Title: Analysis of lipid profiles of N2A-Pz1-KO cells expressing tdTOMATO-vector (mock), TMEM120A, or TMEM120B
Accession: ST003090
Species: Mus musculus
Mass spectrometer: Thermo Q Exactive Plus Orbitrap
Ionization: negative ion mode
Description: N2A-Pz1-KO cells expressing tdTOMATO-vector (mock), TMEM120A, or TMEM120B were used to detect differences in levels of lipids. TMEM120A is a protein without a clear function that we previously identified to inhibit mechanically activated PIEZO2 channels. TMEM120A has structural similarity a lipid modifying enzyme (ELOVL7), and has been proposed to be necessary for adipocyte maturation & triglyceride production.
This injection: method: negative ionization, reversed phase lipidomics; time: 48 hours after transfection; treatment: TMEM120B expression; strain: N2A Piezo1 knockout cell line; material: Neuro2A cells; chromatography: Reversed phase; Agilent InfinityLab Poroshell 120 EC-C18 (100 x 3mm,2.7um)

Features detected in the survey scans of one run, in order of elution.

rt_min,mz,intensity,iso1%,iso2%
8.15,283.0797,4.9e4,-,-
8.16,281.1591,7.2e4,-,-
8.16,430.3172,6.5e4,-,-
8.17,232.9753,1.2e5,-,-
8.17,411.2421,8.8e4,25,-
8.17,353.2001,2.9e5,19,-
8.17,227.2016,1.0e5,-,-
8.17,285.2070,1.0e5,-,-
8.17,441.2526,8.9e4,-,-
8.17,455.2682,5.2e4,-,-
8.18,593.2728,8.0e4,39,-
8.18,417.1930,5.1e4,-,-
8.18,277.1640,5.0e4,-,-
8.19,368.1478,6.9e4,-,-
8.19,319.1931,6.7e4,-,-
8.20,397.2264,1.5e5,-,-
8.20,433.1403,8.5e4,27,-
8.20,313.1752,8.0e4,-,-
8.20,387.1560,6.0e4,-,-
8.20,532.2675,5.3e4,-,-
8.20,362.2037,4.8e4,-,-
8.21,227.1653,8.9e4,-,-
8.21,363.2001,7.1e4,-,-
8.21,361.1664,5.1e4,-,-
8.22,570.2769,1.5e5,-,-
8.22,357.1715,5.4e4,-,-
8.22,483.2621,5.0e4,-,-
8.23,393.1715,2.9e5,26,-
8.23,346.2596,1.7e5,-,-
8.23,339.1786,1.4e5,-,-
8.23,247.1703,9.8e4,-,-
8.23,293.2121,8.2e4,-,-
8.23,396.1461,6.1e4,-,-
8.24,381.2046,3.0e5,-,-
8.24,421.2264,1.1e5,-,-
8.25,321.2104,1.3e5,-,-
8.25,475.1746,9.2e4,28,-
8.26,422.2308,7.3e4,-,-
8.26,598.2371,6.5e4,-,-
8.26,794.9522,5.6e4,-,-
8.27,557.1778,6.2e4,-,-
8.28,516.2340,1.4e5,-,-
8.29,359.1837,1.0e5,-,-
8.30,482.2607,7.5e4,-,-
8.30,524.2626,5.7e4,-,-
8.30,558.2763,5.5e4,-,-
8.32,481.2569,3.9e5,-,-
8.32,382.2081,7.0e4,-,-
8.32,321.2197,6.0e4,-,-
8.33,302.2335,3.0e5,-,-
8.33,557.2731,1.5e5,-,-
8.33,283.1913,6.3e4,-,-
8.34,279.1634,2.9e5,19,-
8.34,388.1551,2.0e5,31,-
8.36,482.2529,6.2e4,-,-
8.38,315.2538,9.8e4,-,-
8.38,313.1807,7.1e4,-,-
8.40,323.1896,2.1e5,21,-
8.40,239.1288,6.3e4,-,-
8.41,474.3433,7.7e4,-,-
8.41,455.2201,6.0e4,-,-
8.41,548.2624,5.3e4,-,-
8.42,360.2753,2.3e5,23,-
8.42,303.2369,5.7e4,-,-
8.43,550.3144,9.7e4,-,-
8.43,267.1601,9.3e4,-,-
8.43,701.2929,3.8e5,33,-
8.43,597.2943,6.1e4,-,-
8.44,643.2885,2.1e5,41,-
8.44,783.2971,1.4e5,39,-
8.45,402.3586,6.8e4,26,-
8.45,432.3693,5.9e4,29,-
8.45,677.2935,5.6e4,-,-
8.46,469.2569,3.4e5,25,-
8.46,271.1914,1.3e5,-,-
8.46,865.3011,6.2e4,49,-
8.48,408.2235,1.4e5,-,-
8.48,590.2495,1.2e5,30,-
8.48,253.2172,5.8e4,-,-
8.48,291.1600,5.7e4,-,-
8.49,253.1418,6.7e4,-,-
8.49,566.2497,6.5e4,-,-
8.49,294.1823,3.2e5,-,-
8.49,429.3332,5.6e4,37,-
8.49,582.2833,5.2e4,-,-
8.50,229.1808,2.2e5,-,-
8.50,367.2159,1.4e5,-,-
8.50,583.2883,8.5e4,-,-
8.50,607.2883,8.5e4,36,-
8.51,201.0254,1.9e5,-,-
8.51,295.1748,1.0e5,-,-
8.51,542.2497,6.1e4,-,-
8.52,239.1288,5.0e4,-,-
8.52,489.2232,4.8e4,-,-
8.53,545.2708,1.9e5,18,-
8.53,375.1820,5.7e4,-,-
8.54,270.2154,1.2e5,-,-
8.54,489.1901,6.4e4,-,-
8.54,455.2682,5.8e4,-,-
8.55,462.2047,5.1e4,-,-
8.56,690.3222,2.2e5,35,-
8.56,452.2779,1.3e5,32,-
8.56,772.3263,1.0e5,37,-
8.56,502.2701,6.7e4,31,43
8.56,229.1808,2.5e5,16,-
8.56,512.2989,1.8e5,29,-
8.56,255.1965,1.1e5,-,-
8.56,588.3304,8.0e4,-,-
8.56,421.2358,6.1e4,33,-
8.56,854.3307,5.4e4,-,-
8.56,242.1842,5.1e4,-,-
8.57,223.0199,3.6e5,-,-
8.58,555.2726,2.4e5,39,-
8.58,407.1871,2.2e5,-,-
8.58,531.2721,7.9e4,29,-
8.58,788.9769,7.4e4,-,-
8.58,508.2759,6.1e4,-,-
8.58,993.6193,5.3e4,51,-
8.58,339.1393,4.9e4,-,-
8.59,411.2420,1.0e5,-,-
8.59,410.1616,4.9e4,-,-
8.60,471.2622,4.9e4,-,-
8.62,507.2723,1.7e5,-,-
8.62,508.2676,1.1e5,-,-
8.62,287.2226,6.2e4,-,-
8.62,264.0336,5.2e4,-,-
8.63,408.1904,6.3e4,-,-
8.64,203.0325,3.9e5,-,-
8.64,533.9996,1.1e5,-,-
8.65,645.3041,3.2e5,44,10
8.65,448.2467,1.4e5,-,-
8.65,395.2202,1.2e5,-,-
8.65,346.2596,8.1e4,-,-
8.65,1019.6344,6.3e4,55,-
8.66,229.1808,2.0e5,-,-
8.66,241.1809,1.9e5,-,-
8.67,295.2276,3.6e5,26,-
8.67,227.0539,2.6e5,-,-
8.67,305.0485,5.7e4,-,-
8.68,600.3300,2.6e5,-,-
8.68,500.3587,9.9e4,-,-
8.68,592.2652,9.2e4,30,-
8.68,279.1634,7.0e4,-,-
8.68,485.0683,5.4e4,-,-
8.68,307.0412,5.3e4,-,-
8.69,239.0337,7.4e4,-,-
8.70,203.0325,3.8e5,-,-
8.70,601.3336,8.2e4,-,-
8.70,343.1700,5.7e4,-,-
8.71,628.3466,1.4e5,41,-
8.71,470.2538,6.6e4,-,-
8.72,458.2390,1.7e5,-,-
8.72,518.2495,8.6e4,-,-
8.73,704.3117,6.1e4,-,-
8.73,362.2367,5.5e4,-,-
8.74,286.2103,5.7e4,-,-
8.75,481.2357,1.9e5,37,-
8.75,576.3302,1.7e5,30,-
8.75,798.3415,9.6e4,64,-
8.75,207.9944,5.0e4,-,-
8.76,227.0539,2.7e5,-,-
8.76,241.1808,1.0e5,-,-
8.76,614.3461,8.8e4,-,-
8.77,716.3375,2.4e5,35,-
8.77,471.2513,8.5e4,31,-
8.77,557.2882,6.8e4,-,-
8.77,894.9467,4.8e4,-,-
8.77,202.0382,4.8e4,-,-
8.77,447.2515,4.8e4,-,-
8.78,307.1946,1.6e5,-,-
8.78,241.1445,8.8e4,-,-
8.78,403.1946,4.8e4,-,-
8.79,384.1426,1.9e5,-,-
8.79,620.3180,7.3e4,-,-
8.79,1046.6525,7.1e4,-,-
8.79,311.2590,5.3e4,-,-
8.80,538.3143,3.0e5,31,-
8.80,368.1477,2.7e5,-,-
8.80,478.2936,2.0e5,-,-
8.80,608.2810,5.7e4,-,-
8.80,991.5827,5.6e4,78,-
8.81,285.2070,2.8e5,-,-
8.81,221.0231,1.7e5,-,-
8.81,703.3085,1.2e5,-,-
8.81,565.2755,8.1e4,-,-
8.81,662.2682,5.6e4,-,-
8.81,580.2654,2.1e5,38,-
8.81,609.3045,1.8e5,33,-
8.81,252.0014,5.4e4,-,-
8.83,434.2391,1.1e5,-,-
8.83,462.2622,7.6e4,-,-
8.83,555.3049,6.6e4,-,-
8.84,761.3129,2.0e5,32,-
8.84,253.2172,6.5e4,-,-
8.84,843.3169,6.3e4,58,-
8.84,479.2970,5.7e4,-,-
8.84,267.1964,5.6e4,-,-
8.84,470.2157,5.2e4,-,-
8.85,293.2121,1.2e5,-,-
8.85,1045.6490,1.1e5,-,-
